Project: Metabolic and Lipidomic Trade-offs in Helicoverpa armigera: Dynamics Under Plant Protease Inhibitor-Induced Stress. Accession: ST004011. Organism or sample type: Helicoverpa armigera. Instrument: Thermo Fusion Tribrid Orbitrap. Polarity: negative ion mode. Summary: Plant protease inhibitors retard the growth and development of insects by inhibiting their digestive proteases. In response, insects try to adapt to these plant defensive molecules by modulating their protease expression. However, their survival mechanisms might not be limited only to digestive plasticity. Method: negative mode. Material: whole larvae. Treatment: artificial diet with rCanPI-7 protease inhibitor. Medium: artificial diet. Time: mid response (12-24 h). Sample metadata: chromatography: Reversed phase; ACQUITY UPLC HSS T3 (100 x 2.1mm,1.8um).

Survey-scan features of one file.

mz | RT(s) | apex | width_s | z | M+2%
421.2275 | 112 | 4.3e4 | 14 | 1 | -
391.2376 | 112 | 2.8e4 | 11 | - | -
418.2564 | 112 | 2.4e4 | 11 | - | -
270.2080 | 112 | 2.0e4 | 16 | - | -
455.1866 | 112 | 1.8e4 | 14 | - | -
747.2175 | 112 | 1.7e4 | 27 | - | -
451.2305 | 112 | 1.5e4 | 14 | - | -
270.2160 | 112 | 1.5e4 | 35 | - | -
423.2484 | 114 | 9.3e4 | 16 | - | -
698.2917 | 114 | 5.0e4 | 25 | - | -
475.2493 | 114 | 3.3e4 | 19 | - | -
694.2004 | 114 | 3.1e4 | 30 | 1 | -
575.2612 | 114 | 2.8e4 | 21 | - | -
740.1974 | 114 | 2.3e4 | 34 | 1 | -
876.5378 | 114 | 2.1e4 | 12 | - | -
589.2610 | 114 | 2.0e4 | 25 | - | -
766.2793 | 114 | 1.9e4 | 23 | - | -
356.2588 | 114 | 1.7e4 | 14 | - | -
852.5137 | 114 | 1.5e4 | 11 | - | -
580.2888 | 114 | 1.4e4 | 27 | - | -
668.1978 | 114 | 1.3e4 | 23 | - | -
500.1848 | 114 | 1.3e4 | 11 | - | -
612.2438 | 114 | 1.3e4 | 30 | - | -
1175.4803 | 114 | 1.3e4 | 19 | - | -
445.2606 | 114 | 1.1e4 | 39 | - | -
678.2263 | 115 | 9.6e4 | 30 | 1 | -
417.2866 | 115 | 3.5e4 | 28 | 1 | -
491.2353 | 115 | 2.8e4 | 14 | - | -
282.2078 | 115 | 1.7e4 | 18 | - | -
762.1882 | 115 | 1.7e4 | 30 | - | -
620.3219 | 115 | 1.3e4 | 27 | - | -
377.0861 | 115 | 1.2e4 | 14 | - | -
782.2532 | 115 | 1.0e4 | 11 | - | -
271.2283 | 117 | 5.6e4 | 21 | 1 | -
746.2141 | 117 | 4.4e4 | 25 | - | -
393.2765 | 117 | 4.3e4 | 14 | 1 | -
405.2419 | 117 | 4.2e4 | 14 | 1 | -
562.2818 | 117 | 3.8e4 | 16 | 1 | -
365.1891 | 117 | 2.2e4 | 20 | 1 | -
600.2094 | 117 | 2.1e4 | 34 | 1 | -
814.2017 | 117 | 2.0e4 | 23 | - | -
808.1845 | 117 | 1.5e4 | 18 | - | -
485.2800 | 117 | 1.1e4 | 14 | - | -
283.2282 | 117 | 1.1e4 | 20 | - | -
602.3112 | 117 | 1.0e4 | 16 | - | -
830.1761 | 117 | 9.5e3 | 20 | - | -
493.2579 | 119 | 4.3e4 | 27 | - | -
341.2701 | 119 | 3.9e4 | 16 | 1 | -
664.0666 | 119 | 3.0e4 | 16 | 1 | -
437.2914 | 119 | 2.7e4 | 14 | 1 | -
391.2859 | 119 | 2.7e4 | 14 | 1 | -
295.2176 | 119 | 2.1e4 | 21 | - | -
433.2815 | 119 | 1.6e4 | 16 | - | -
435.2487 | 119 | 1.5e4 | 14 | - | -
590.3113 | 119 | 1.3e4 | 18 | - | -
882.1888 | 119 | 1.0e4 | 16 | - | -
532.2696 | 119 | 1.0e4 | 14 | - | -
606.3047 | 121 | 1.0e5 | 16 | 1 | -
378.1509 | 121 | 3.7e4 | 16 | - | -
591.4643 | 121 | 2.9e4 | 9 | 1 | -
674.2913 | 121 | 2.5e4 | 14 | 1 | -
402.2420 | 121 | 2.2e4 | 14 | - | -
295.2187 | 121 | 1.9e4 | 11 | - | -
742.2790 | 121 | 1.4e4 | 12 | - | -
860.4689 | 121 | 1.3e4 | 18 | 1 | -
643.2486 | 121 | 1.1e4 | 12 | - | -
528.2867 | 121 | 1.0e4 | 9 | - | -
559.3134 | 122 | 8.4e4 | 14 | 1 | 6
431.2032 | 122 | 6.0e4 | 14 | 1 | -
638.3322 | 122 | 5.2e4 | 18 | 1 | -
395.1538 | 122 | 3.3e4 | 14 | - | -
548.3003 | 122 | 2.4e4 | 25 | - | -
515.2903 | 122 | 2.2e4 | 21 | 1 | -
621.3057 | 122 | 2.1e4 | 20 | 1 | -
361.1675 | 122 | 1.8e4 | 11 | - | -
379.1898 | 122 | 1.5e4 | 12 | - | -
561.1615 | 122 | 1.4e4 | 12 | - | -
493.1739 | 122 | 1.3e4 | 9 | - | -
425.1865 | 122 | 1.3e4 | 12 | - | -
549.2848 | 122 | 1.2e4 | 12 | - | -
549.3441 | 122 | 1.2e4 | 9 | - | -
788.5466 | 122 | 1.1e4 | 9 | - | -
424.1566 | 122 | 1.1e4 | 11 | - | -
394.1459 | 124 | 3.8e4 | 16 | - | -
440.1513 | 124 | 3.0e4 | 16 | 1 | -
639.2774 | 124 | 2.9e4 | 12 | 1 | -
561.2719 | 124 | 2.0e4 | 21 | - | -
341.2337 | 124 | 1.4e4 | 30 | - | -
567.1783 | 124 | 1.3e4 | 11 | - | -
707.2655 | 124 | 1.2e4 | 12 | - | -
407.2386 | 124 | 1.1e4 | 20 | - | -
447.1774 | 124 | 1.1e4 | 12 | - | -
838.4870 | 124 | 1.1e4 | 11 | - | -
364.2497 | 124 | 9.7e3 | 12 | - | -
1015.5174 | 124 | 9.4e3 | 9 | - | -
499.1908 | 126 | 2.3e4 | 11 | - | -
435.3346 | 126 | 2.1e4 | 12 | - | -
393.1381 | 126 | 2.0e4 | 11 | - | -
546.2844 | 126 | 1.7e4 | 16 | 1 | -
394.8914 | 126 | 1.6e4 | 14 | - | -
